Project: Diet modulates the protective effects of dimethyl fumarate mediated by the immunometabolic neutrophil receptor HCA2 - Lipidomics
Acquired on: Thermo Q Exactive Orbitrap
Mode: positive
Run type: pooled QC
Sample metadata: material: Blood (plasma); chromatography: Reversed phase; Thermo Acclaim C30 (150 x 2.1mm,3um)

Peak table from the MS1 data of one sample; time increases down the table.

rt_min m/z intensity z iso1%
20.37 971.7281 4.4e6 - -
20.37 945.7132 3.9e6 1 61
20.37 1108.7046 1.5e6 - -
20.37 1050.8461 8.9e5 - -
20.42 1829.5485 6.4e6 1 122
20.42 649.5179 6.2e6 1 57
20.42 1834.5023 5.8e6 1 121
20.42 1860.5157 3.3e6 1 82
20.42 1856.5706 2.5e6 - -
20.42 1853.5448 1.5e6 - -
20.42 1081.6860 1.5e6 - -
20.42 962.7017 1.4e6 - -
20.46 815.7814 2.7e6 - -
20.46 1694.4457 1.9e6 1 163
20.46 1797.4901 1.6e6 1 155
20.51 782.7228 7.8e6 1 46
20.51 936.7996 7.3e6 1 67
20.51 979.7718 6.4e6 1 79
20.51 839.7096 5.5e6 1 63
20.51 1721.4624 3.9e6 1 70
20.51 1746.4742 3.7e6 1 106
20.51 561.4871 3.6e6 1 25
20.51 1005.7878 3.6e6 1 90
20.51 563.5030 3.5e6 - -
20.51 813.6932 2.5e6 - -
20.51 915.7417 1.6e6 - -
20.51 1887.5395 1.2e6 - -
20.56 891.7418 7.9e6 1 62
20.56 1831.5620 7.5e6 1 119
20.56 651.5340 4.4e6 1 41
20.56 587.5027 3.3e6 - -
20.56 941.7569 1.1e6 - -
20.56 1882.5866 1.0e6 - -
20.61 928.8126 7.2e6 - -
20.61 981.7848 6.1e6 1 67
20.61 1077.9289 5.9e6 1 63
20.61 1026.8473 5.4e6 1 89
20.61 1051.9124 4.1e6 1 72
20.61 1767.5301 3.0e6 1 104
20.61 997.7417 2.6e6 - -
20.61 909.7783 2.5e6 - -
20.61 954.8279 2.2e6 - -
20.61 963.8177 2.1e6 - -
20.61 917.7570 1.6e6 - -
20.61 590.5216 1.2e6 - -
20.65 1741.5162 8.0e6 1 132
20.65 1703.5025 5.1e6 1 154
20.70 831.7429 5.6e6 1 53
20.70 1632.4277 4.2e6 - -
20.74 801.6914 6.2e6 1 54
20.74 1813.5218 6.0e6 - -
20.74 495.4406 4.7e6 1 32
20.74 521.4565 3.6e6 - -
20.74 339.2886 9.1e5 - -
20.79 1002.8451 8.4e6 1 66
20.79 629.5493 7.4e6 - -
20.79 916.8102 6.2e6 - -
20.79 947.7256 5.7e6 1 64
20.79 895.7183 4.3e6 - -
20.79 839.7448 3.9e6 - -
20.79 942.8193 3.4e6 1 62
20.79 1834.5873 3.3e6 1 92
20.79 547.4716 2.1e6 - -
20.83 938.8170 7.9e6 1 61
20.83 973.7411 3.3e6 1 71
20.87 1814.5333 7.9e6 1 122
20.87 1720.5335 5.7e6 1 60
20.87 1840.5490 4.1e6 - -
20.87 1745.5522 3.9e6 - -
20.87 921.7262 3.2e6 1 81
20.87 1747.5619 3.1e6 - -
20.87 1771.5653 2.7e6 - -
20.92 589.5185 7.8e6 - -
20.92 909.7925 6.3e6 - -
20.92 841.7268 5.8e6 - -
20.92 653.5504 4.4e6 - -
20.92 537.4876 2.5e6 - -
20.92 964.8326 2.4e6 1 82
20.97 983.8023 5.8e6 1 72
20.97 754.7270 5.7e6 - -
20.97 702.6180 4.3e6 - -
20.97 565.5183 2.2e6 - -
21.02 1599.4001 5.8e6 1 130
21.02 1004.8611 5.1e6 1 73
21.02 1065.9339 3.1e6 - -
21.02 1812.6044 3.1e6 - -
21.02 1111.7321 1.5e6 - -
21.02 663.4523 1.4e6 - -
21.06 631.5658 8.6e6 - -
21.06 1547.3696 8.5e6 - -
21.06 902.7435 7.5e6 1 79
21.06 1553.3264 5.9e6 1 120
21.06 903.9131 4.9e6 - -
21.06 949.7455 4.8e6 - -
21.06 941.8338 4.4e6 - -
21.06 1552.3219 2.8e6 - -
21.11 885.7908 9.0e6 - -
21.11 918.8241 6.2e6 1 46
21.11 1549.3827 5.6e6 1 109
21.11 944.8408 3.0e6 - -
